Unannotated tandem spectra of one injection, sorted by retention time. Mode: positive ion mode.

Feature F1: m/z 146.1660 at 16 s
83.0687 7
84.0457 51
84.0815 4
101.0667 9
102.0573 17
129.1368 15
130.0509 100
130.0902 20
130.9753 6
146.1670 62

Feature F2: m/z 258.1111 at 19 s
86.0969 7
88.0387 1
104.1081 36
105.1141 1
123.8880 1
124.9998 18
126.0046 1
126.1065 1
132.0781 23
134.0450 9
155.0071 1
155.9747 2
156.9759 1
164.9450 1
173.9843 3
184.0744 14
187.1065 1
200.0403 1
206.0321 2
215.9957 1
242.9751 1
258.1119 100

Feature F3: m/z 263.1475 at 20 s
90.0551 4
102.0545 6
122.0735 5
128.9946 4
129.0549 4
130.0464 3
132.0783 100
133.0790 6
134.0462 6
141.0229 3
163.9754 2
165.0749 3
177.0363 3
181.9682 4
204.9921 2
208.9931 3
224.9287 3
228.0478 4
245.0804 14
246.0825 3

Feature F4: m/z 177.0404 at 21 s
85.0293 22
95.0139 65
96.0164 3
97.0293 6
111.0091 3
113.0242 18
115.0408 2
129.0196 28
130.0981 2
141.0190 100
142.0220 6
159.0278 5
177.0403 69

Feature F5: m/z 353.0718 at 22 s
88.0404 6
116.0348 3
130.0506 8
134.0456 51
135.0485 3
158.0454 27
159.0492 2
176.0561 100
177.0591 10

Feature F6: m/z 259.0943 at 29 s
80.0515 6
104.1076 5
110.9743 4
120.0268 6
123.0182 4
123.0561 100
124.0584 7
126.0670 12
130.0517 40
133.9533 5
137.0473 79
138.0494 10
140.0064 8
143.0029 4
173.9825 6
174.9897 9
183.9653 6
184.0827 4
190.9611 4
195.1104 4
250.0543 4
257.1522 4

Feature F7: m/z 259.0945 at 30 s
84.0466 5
85.0317 6
104.0987 6
116.9903 5
123.0556 100
124.0356 6
125.1000 6
126.0657 9
130.0503 40
132.1036 6
137.0462 86
138.0478 19
157.9665 6
162.0677 8
173.9825 5
177.0128 7
191.9778 8
195.0193 15
197.0308 7
216.9858 6
217.0010 6
237.9760 6

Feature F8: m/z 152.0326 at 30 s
110.0350 33
111.0385 12
128.0273 14
130.9646 20
135.9901 12
152.0333 100

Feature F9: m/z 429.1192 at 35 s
84.0450 11
113.0350 6
130.0507 20
131.9963 2
136.0614 3
162.0215 2
177.0346 5
185.0381 2
224.0543 2
231.0415 8
235.0182 4
243.0441 2
257.0771 4
291.0647 3
299.0695 3
307.0844 100
308.0852 17
309.0930 3
324.0646 2
348.0735 3
355.0737 10
409.0749 2

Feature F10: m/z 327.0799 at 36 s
149.0644 2
154.0193 2
158.9743 2
170.0420 5
180.0207 2
180.0345 3
180.9119 3
188.0540 4
189.0304 2
195.1205 2
198.0377 13
199.0493 3
201.1390 2
205.0121 4
215.0159 3
255.0343 2
256.0943 2
257.0549 2
267.0363 3
285.1056 2
289.0840 3
327.0817 100

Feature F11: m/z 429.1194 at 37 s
84.0466 11
123.0555 8
130.0501 26
131.0482 4
136.0626 12
137.0660 3
148.0618 8
177.0354 11
183.0831 3
199.9461 4
211.0663 3
231.0395 9
235.0244 5
243.0442 6
266.0391 4
289.0532 6
298.0567 4
307.0860 100
308.0845 16
351.0699 3
355.0749 8
409.0872 3

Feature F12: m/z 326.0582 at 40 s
84.0413 20
112.0568 24
119.0614 18
136.0642 16
149.0608 16
168.0160 16
180.2179 17
182.0690 18
207.0244 18
211.0407 17
211.0683 16
212.0901 30
219.0341 23
223.0564 25
240.0199 19
257.0805 25
263.2468 25
279.1447 22
301.0210 19
317.0063 20
319.0340 22
326.0583 100

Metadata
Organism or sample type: Mus musculus
MS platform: Bruker impact HD (Q-TOF)
Study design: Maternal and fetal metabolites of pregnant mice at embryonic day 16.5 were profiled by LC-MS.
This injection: time: embryonic day 16.5
Dataset: Maternal and fetal metabolites GF/SPF E16.5 (mouse)
